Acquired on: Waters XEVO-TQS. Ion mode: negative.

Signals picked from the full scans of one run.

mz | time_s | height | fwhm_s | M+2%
172.532 | 723 | 5.9e6 | 108 | -
119.137 | 723 | 5.1e6 | 90 | -
154.478 | 723 | 4.0e6 | 116 | -
264.849 | 723 | 3.7e6 | 121 | -
339.109 | 723 | 3.6e6 | 105 | -
232.903 | 723 | 3.4e6 | 34 | -
293.209 | 723 | 3.2e6 | 13 | -
338.917 | 723 | 3.1e6 | 148 | -
265.361 | 723 | 3.1e6 | 145 | -
421.304 | 723 | 3.1e6 | 100 | -
479.555 | 723 | 2.8e6 | 95 | -
292.761 | 723 | 2.7e6 | 82 | -
338.661 | 723 | 2.5e6 | 42 | -
264.593 | 723 | 2.5e6 | 95 | -
151.405 | 723 | 1.8e6 | 21 | -
173.172 | 726 | 6.3e6 | 111 | -
118.625 | 726 | 3.9e6 | 124 | -
135.591 | 726 | 3.5e6 | 140 | -
420.983 | 726 | 3.2e6 | 97 | -
220.932 | 726 | 2.5e6 | 82 | -
94.680 | 728 | 1.1e7 | 76 | -
172.980 | 728 | 8.4e6 | 121 | -
196.860 | 728 | 6.5e6 | 95 | -
154.606 | 728 | 5.8e6 | 47 | -
154.542 | 728 | 5.5e6 | 76 | -
155.054 | 728 | 4.7e6 | 121 | -
284.054 | 728 | 4.6e6 | 24 | -
94.424 | 728 | 4.1e6 | 142 | -
265.169 | 728 | 3.8e6 | 53 | -
421.240 | 728 | 3.7e6 | 155 | -
421.176 | 728 | 3.6e6 | 45 | -
253.069 | 728 | 3.6e6 | 76 | -
136.168 | 728 | 3.3e6 | 66 | -
204.607 | 728 | 2.8e6 | 61 | -
204.863 | 728 | 2.2e6 | 32 | -
233.031 | 728 | 2.0e6 | 37 | -
227.206 | 728 | 2.0e6 | 16 | -
265.425 | 728 | 2.0e6 | 16 | -
270.995 | 728 | 1.8e6 | 40 | -
173.236 | 731 | 4.8e6 | 150 | -
